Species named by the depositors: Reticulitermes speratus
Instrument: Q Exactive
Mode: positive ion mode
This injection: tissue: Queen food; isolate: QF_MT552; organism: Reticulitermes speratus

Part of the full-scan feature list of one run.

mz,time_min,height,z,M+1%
511.8296,43.45,4.4e4,-,-
835.2398,43.45,4.1e4,-,-
458.1618,43.48,4.5e4,-,-
287.2350,43.51,7.0e4,-,-
304.3142,43.55,1.4e5,-,-
304.3031,43.57,1.4e5,-,-
712.6452,43.57,7.0e4,1,48
287.1667,43.57,4.7e4,-,-
350.1811,43.61,4.4e4,-,-
659.2715,43.63,4.7e4,-,-
304.1850,43.66,1.2e5,-,-
304.2992,43.69,1.3e5,-,-
259.0786,43.69,6.2e4,-,-
555.8540,43.71,2.2e5,-,-
776.6772,43.71,7.6e4,1,42
420.3192,43.71,4.8e4,-,-
304.2925,43.77,7.4e4,-,-
738.6608,43.80,1.9e5,1,42
287.1656,43.83,4.2e4,-,-
611.5405,43.85,4.5e4,-,-
304.2251,43.94,1.1e5,-,-
726.6607,43.94,7.2e4,1,51
287.2370,43.97,9.5e4,-,-
960.7076,43.99,4.5e4,-,-
304.2869,44.05,4.9e4,-,-
569.9062,44.11,2.7e5,-,-
527.8593,44.11,2.5e5,-,-
530.9030,44.11,2.2e5,-,-
550.8750,44.11,1.3e5,-,-
404.2277,44.11,4.1e4,-,-
470.8457,44.15,2.7e5,-,-
734.5881,44.15,7.3e4,-,-
511.8475,44.15,4.4e4,-,-
752.6767,44.19,2.5e5,1,62
513.8426,44.19,1.5e5,-,-
304.2980,44.22,1.1e5,-,-
287.2049,44.22,1.0e5,-,-
265.1431,44.22,4.8e4,-,-
575.9041,44.22,4.8e4,-,-
400.3057,44.22,4.6e4,-,-
276.1809,44.25,4.9e4,-,-
423.7767,44.25,4.3e4,-,-
790.6924,44.31,1.9e5,1,54
740.6769,44.31,9.2e4,-,-
304.2002,44.37,1.0e5,-,-
304.1946,44.43,1.8e5,-,-
309.2035,44.43,9.2e4,-,-
526.4317,44.43,5.4e4,-,-
406.2072,44.46,5.1e4,-,-
740.6765,44.54,9.6e4,-,-
429.2402,44.54,4.9e4,-,-
346.0321,44.54,4.1e4,-,-
527.8592,44.60,1.4e5,-,-
509.8486,44.60,4.9e4,-,-
287.2380,44.63,8.8e4,-,-
571.9054,44.67,2.4e5,-,-
287.2750,44.67,4.2e4,-,-
379.0135,44.71,2.3e5,-,-
378.9778,44.71,1.4e5,-,-
393.0657,44.71,6.0e4,-,-
570.9083,44.71,5.1e4,-,-
404.2276,44.71,4.5e4,-,-
816.7076,44.71,4.5e4,-,-
741.6796,44.74,6.2e4,-,-
288.2172,44.74,4.6e4,-,-
513.8429,44.77,2.5e5,1,15
554.8695,44.77,1.0e5,-,-
304.2819,44.77,8.2e4,-,-
304.1909,44.80,1.2e5,-,-
804.7072,44.86,1.5e5,1,58
304.2629,44.95,2.3e5,-,-
553.8589,44.99,2.4e5,-,-
550.8752,44.99,2.0e5,-,-
451.8143,44.99,1.7e5,-,-
472.8408,44.99,1.7e5,-,-
427.8145,44.99,1.5e5,-,-
633.9584,44.99,1.5e5,-,-
531.8535,44.99,1.2e5,-,-
530.8701,44.99,8.8e4,-,-
537.8072,44.99,8.6e4,-,-
468.8481,44.99,8.4e4,-,-
509.8482,44.99,8.3e4,-,-
525.8644,44.99,6.1e4,-,-
572.9081,44.99,6.1e4,-,-
263.0502,44.99,5.9e4,-,-
536.8232,44.99,4.8e4,-,-
449.7891,44.99,4.2e4,-,-
489.8679,44.99,4.2e4,-,-
880.7187,45.03,2.0e5,1,64
285.1540,45.03,4.1e4,-,-
754.6922,45.06,1.7e5,1,51
577.8363,45.06,6.9e4,-,-
513.8678,45.06,6.2e4,-,-
420.9890,45.06,4.6e4,-,-
528.9069,45.06,4.3e4,-,-
530.9032,45.09,2.1e5,1,16
304.3025,45.09,1.9e5,-,-
615.9116,45.09,1.8e5,-,-
511.8722,45.09,1.6e5,-,-
304.1852,45.09,1.5e5,-,-
304.2927,45.09,9.4e4,-,-
484.8977,45.09,9.3e4,-,-
465.8669,45.09,6.7e4,-,-
287.2711,45.09,4.7e4,-,-
287.1761,45.09,4.5e4,-,-
287.1641,45.09,4.2e4,-,-
513.8427,45.13,2.8e5,1,15
574.9030,45.13,2.8e5,1,36
554.8688,45.13,1.3e5,-,-
487.8722,45.13,1.2e5,-,-
511.8477,45.13,7.4e4,-,-
410.7873,45.13,6.7e4,-,-
581.8298,45.13,4.3e4,-,-
552.8757,45.13,4.3e4,-,-
287.2369,45.19,9.5e4,-,-
797.6639,45.19,4.6e4,-,-
304.3073,45.22,1.9e5,-,-
287.1707,45.22,4.4e4,-,-
466.2650,45.29,4.2e4,-,-
304.2251,45.32,9.0e4,-,-
513.8432,45.39,2.7e5,-,-
304.2876,45.45,6.4e4,-,-
555.8536,45.57,1.8e5,-,-
287.1860,45.60,6.2e4,-,-
768.7079,45.66,2.1e5,1,56
896.7709,45.66,6.4e4,1,65
845.7416,45.77,5.5e4,-,-
304.2870,45.77,5.2e4,-,-
844.7392,45.81,5.8e4,-,-
768.7076,45.83,1.7e5,1,66
832.7394,45.90,2.4e5,1,49
410.2387,45.90,4.6e4,-,-
422.2901,45.90,4.3e4,-,-
287.2001,45.92,4.9e4,-,-
533.3411,45.95,4.1e4,-,-
304.2972,45.98,1.3e5,-,-
394.3529,45.98,4.3e4,-,-
468.3044,46.06,5.1e4,-,-
782.7238,46.13,2.0e5,1,64
304.1960,46.13,1.8e5,-,-
287.1695,46.13,5.1e4,-,-
304.3220,46.13,4.6e4,-,-
304.3081,46.20,1.2e5,-,-
825.6941,46.20,4.5e4,-,-
511.8299,46.23,5.0e4,-,-
420.3192,46.23,4.7e4,-,-
841.6682,46.23,4.3e4,-,-
553.8589,46.26,1.9e5,-,-
615.9115,46.26,1.8e5,-,-
550.8753,46.26,1.7e5,-,-
633.9578,46.26,1.7e5,-,-
554.8695,46.26,1.4e5,-,-
487.8721,46.26,1.2e5,-,-
511.8724,46.26,1.2e5,-,-
427.8143,46.26,1.1e5,-,-
472.8408,46.26,1.1e5,-,-
531.8533,46.26,1.1e5,-,-
484.8979,46.26,9.1e4,-,-
509.8482,46.26,8.6e4,-,-
532.8988,46.26,8.6e4,-,-
530.8706,46.26,7.4e4,-,-
511.8478,46.26,6.9e4,-,-
525.8639,46.26,6.8e4,-,-
263.0504,46.26,5.4e4,-,-
482.4055,46.26,4.7e4,-,-
453.7837,46.26,4.3e4,-,-
530.9030,46.29,1.8e5,-,-
451.8144,46.29,1.3e5,-,-
872.7705,46.29,8.9e4,1,86
318.2632,46.29,4.3e4,-,-
304.2874,46.32,5.3e4,-,-
847.7586,46.35,1.9e5,-,-
239.1431,46.35,8.6e4,-,-
898.7860,46.39,1.2e5,1,66
287.2381,46.39,1.0e5,-,-
237.1637,46.39,6.4e4,-,-
274.2738,46.39,5.9e4,-,-
287.2002,46.39,5.8e4,-,-
304.1909,46.42,1.5e5,-,-
304.3126,46.42,7.6e4,-,-
241.2037,46.49,5.5e4,-,-
304.1783,46.53,1.3e5,-,-
302.2338,46.53,5.2e4,-,-
380.2277,46.53,5.0e4,-,-
304.3227,46.53,4.9e4,-,-
304.1875,46.59,1.1e5,-,-
304.2971,46.67,1.5e5,-,-
304.2040,46.67,5.6e4,-,-
569.9061,46.70,2.1e5,-,-
860.7701,46.76,9.9e4,1,62
473.1322,46.76,4.2e4,-,-
553.8592,46.80,9.2e4,-,-
550.8750,46.80,8.7e4,-,-
451.8146,46.80,8.4e4,-,-
495.7961,46.80,6.3e4,-,-
530.8694,46.80,5.8e4,-,-
362.9908,46.80,4.2e4,-,-
571.9052,46.82,2.6e5,1,17
796.7391,46.82,2.2e5,1,69
379.0135,46.82,1.5e5,-,-
